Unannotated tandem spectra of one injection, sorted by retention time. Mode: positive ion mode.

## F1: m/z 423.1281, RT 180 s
mz: 423.1249; 405.1171; 377.1311; 405.1707; 359.1184; 361.1308; 345.1039; 391.1118; 331.1245; 387.1147; 349.1386; 363.1565; 363.1152; 387.1550
Relative intensity: 100; 27; 22; 17; 13; 13; 13; 12; 10; 10; 9; 8; 7; 7

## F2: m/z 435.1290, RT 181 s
mz: 435.1244; 417.1150; 417.1700; 389.1337; 361.1392; 371.1200; 343.1272; 325.1099; 357.1053; 375.1192; 373.1300; 399.1548; 403.1130; 399.1156
Relative intensity: 100; 22; 14; 11; 9; 8; 7; 6; 6; 6; 6; 6; 5; 5

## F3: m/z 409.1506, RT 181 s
mz: 409.1531; 391.1518; 377.1336; 363.1534; 391.1000; 359.1223; 373.1345; 331.1241; 345.1372; 303.0865; 285.1109; 346.1302; 363.1140; 335.1210
Relative intensity: 100; 39; 29; 21; 20; 15; 15; 14; 12; 10; 10; 9; 9; 9

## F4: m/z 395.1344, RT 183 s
mz: 395.1324; 377.1310; 363.1182; 349.1382; 335.1241; 359.1182; 377.1700; 317.1050; 331.1204; 313.1059; 321.1052; 351.1496; 303.0946; 285.1133
Relative intensity: 100; 40; 25; 20; 14; 13; 13; 12; 12; 10; 9; 8; 8; 8

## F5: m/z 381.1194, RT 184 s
mz: 363.1145; 363.1539; 335.1224; 349.1371; 321.1098; 349.1050; 317.1064; 345.1437; 303.0910; 307.1295; 336.1475; 289.1133; 275.0937; 321.1463
Relative intensity: 100; 72; 58; 52; 42; 37; 36; 32; 29; 27; 24; 23; 23; 22

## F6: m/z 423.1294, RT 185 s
mz: 423.1255; 405.1189; 405.1703; 377.1338; 391.1522; 359.1182; 377.1732; 345.1085; 391.1140; 361.1310; 363.1197; 373.1027; 373.1397; 387.1570
Relative intensity: 100; 24; 20; 16; 15; 12; 11; 10; 9; 9; 8; 7; 7; 7

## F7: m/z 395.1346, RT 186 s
mz: 395.1331; 377.1312; 363.1169; 349.1402; 377.1714; 359.1232; 363.1552; 331.1201; 335.1202; 317.1082; 378.1194; 285.1132; 345.1057; 271.0957
Relative intensity: 100; 37; 22; 20; 18; 11; 11; 10; 9; 8; 7; 7; 7; 6

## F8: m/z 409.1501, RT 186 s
mz: 409.1544; 391.1490; 349.1389; 377.1349; 363.1537; 391.1053; 373.1380; 363.1143; 331.1257; 345.0977; 335.1182; 346.1263; 345.1376; 359.1230
Relative intensity: 100; 46; 22; 20; 18; 17; 17; 13; 12; 11; 10; 9; 9; 9

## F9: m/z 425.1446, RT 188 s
mz: 425.1439; 407.1411; 393.1291; 361.1389; 375.1178; 389.1295; 365.1371; 301.1061; 379.1483; 351.1180; 347.1204; 281.2678; 319.0827; 379.1100
Relative intensity: 100; 37; 26; 15; 13; 13; 13; 12; 11; 11; 10; 10; 9; 9

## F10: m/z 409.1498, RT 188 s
mz: 409.1532; 391.1506; 377.1332; 363.1555; 391.1002; 331.1250; 363.1140; 345.1406; 359.1241; 373.1368; 335.1250; 349.1393; 231.1014; 364.1413
Relative intensity: 100; 40; 21; 19; 18; 15; 15; 13; 11; 11; 9; 8; 8; 7

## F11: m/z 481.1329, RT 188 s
mz: 463.1239; 463.1712; 431.1518; 449.1547; 403.1491; 387.1572; 119.9794; 185.8348; 361.0911; 359.1199; 89.8852; 297.1120; 171.2064; 103.1034
Relative intensity: 100; 89; 51; 49; 46; 38; 31; 30; 30; 30; 30; 30; 28; 27

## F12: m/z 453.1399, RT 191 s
mz: 453.1346; 435.1303; 389.1339; 391.1390; 435.1779; 375.1134; 417.1208; 407.1777; 258.7345; 329.1069; 221.8136; 393.1318; 395.2912; 234.8033
Relative intensity: 100; 23; 17; 14; 12; 12; 12; 9; 8; 8; 7; 7; 6; 6

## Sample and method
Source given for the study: environmental samples
MS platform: Q Exactive
Study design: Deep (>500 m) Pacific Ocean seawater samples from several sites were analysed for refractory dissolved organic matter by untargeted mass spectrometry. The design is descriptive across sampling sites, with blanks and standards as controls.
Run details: setting: Eastern Tropical North Pacific, deep water (>500 m); material: deep seawater dissolved organic matter
Title: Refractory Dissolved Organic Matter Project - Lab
